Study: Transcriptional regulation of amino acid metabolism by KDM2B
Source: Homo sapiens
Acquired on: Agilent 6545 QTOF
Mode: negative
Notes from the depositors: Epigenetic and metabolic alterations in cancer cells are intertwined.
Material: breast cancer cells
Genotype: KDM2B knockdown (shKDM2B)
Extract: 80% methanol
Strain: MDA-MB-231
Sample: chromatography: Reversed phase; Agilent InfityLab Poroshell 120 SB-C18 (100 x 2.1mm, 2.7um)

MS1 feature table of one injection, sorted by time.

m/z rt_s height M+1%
288.8763 119 5.8e5 -
160.0605 121 1.5e6 -
258.1822 121 4.2e5 11
217.1186 123 2.0e6 9
188.0553 125 2.8e7 8
611.1444 125 2.7e7 26
115.0023 125 3.4e6 -
633.1260 125 3.3e6 24
306.0763 125 1.6e6 11
246.0147 125 4.1e5 8
144.0653 125 4.0e5 -
338.0658 125 4.0e5 -
256.0432 125 3.9e5 12
655.1089 125 3.8e5 23
208.0279 126 1.5e6 7
318.0768 126 6.6e5 -
279.0385 128 4.2e6 9
289.0673 128 3.4e6 11
243.0619 128 3.3e6 10
151.0249 128 2.4e6 5
424.1364 128 5.8e5 19
180.0656 128 1.4e7 10
383.1230 128 2.3e6 18
248.0540 128 1.5e6 9
361.1405 128 1.1e6 20
196.0605 128 4.8e5 12
216.0424 128 4.7e5 -
238.0246 129 8.9e5 9
302.0519 129 8.9e5 10
320.0621 130 7.9e6 12
342.0443 130 9.3e5 14
260.0236 130 6.1e5 -
117.0178 131 1.6e7 4
294.0584 131 6.9e5 9
174.9770 132 4.5e5 -
148.0061 133 5.3e5 -
303.0835 134 5.0e5 12
246.0169 134 4.2e5 -
147.0285 135 4.3e5 -
92.9265 135 4.0e5 -
197.8070 137 1.3e6 2
195.8100 137 1.1e6 2
521.9840 138 5.0e5 13
320.0920 139 3.7e6 11
773.1969 140 4.2e5 33
102.9553 140 4.1e5 -
130.0496 141 3.7e6 5
88.0389 141 4.2e5 -
383.1144 146 2.4e6 14
419.0916 146 4.8e5 15
197.8069 147 7.8e5 2
195.8100 147 6.3e5 2
175.0408 151 4.3e5 -
130.0860 151 2.3e6 7
218.0662 152 5.6e5 -
196.0721 154 4.1e5 10
190.0711 155 3.7e5 -
161.0446 158 9.1e5 7
199.8043 160 7.2e5 -
159.0094 160 4.5e5 -
378.0981 166 3.7e6 14
102.0182 170 3.9e5 -
103.0386 170 7.4e5 -
292.1404 173 9.9e5 12
320.0920 175 4.0e5 12
144.0654 175 3.9e5 -
162.0219 176 7.5e5 -
267.0739 179 1.4e7 12
303.0503 179 2.0e6 9
312.0948 179 8.1e5 -
535.1548 179 5.4e5 21
335.0609 179 4.5e5 14
282.0840 180 1.3e6 10
259.1302 181 4.7e5 12
192.0328 184 9.2e5 -
197.8070 188 1.5e6 -
201.1234 188 1.1e6 10
195.8100 197 1.2e6 -
131.0336 202 1.2e6 6
348.0874 202 6.7e5 11
102.9553 205 4.3e5 -
115.0386 209 2.6e6 6
147.9672 215 7.3e5 -
192.0329 222 5.4e5 -
174.9551 224 4.1e5 -
117.0542 229 3.9e5 -
145.0301 230 5.3e5 -
164.0708 230 1.0e7 10
232.0585 230 6.6e5 10
101.0037 230 5.7e5 -
218.0303 230 4.3e5 -
177.0201 231 8.6e5 -
265.0828 236 5.3e5 13
195.8100 239 8.9e5 -
197.8071 243 1.1e6 -
131.0335 243 8.0e5 6
199.8043 243 5.5e5 -
217.1186 244 6.4e5 -
287.0882 244 5.2e5 13
244.1298 246 5.4e5 11
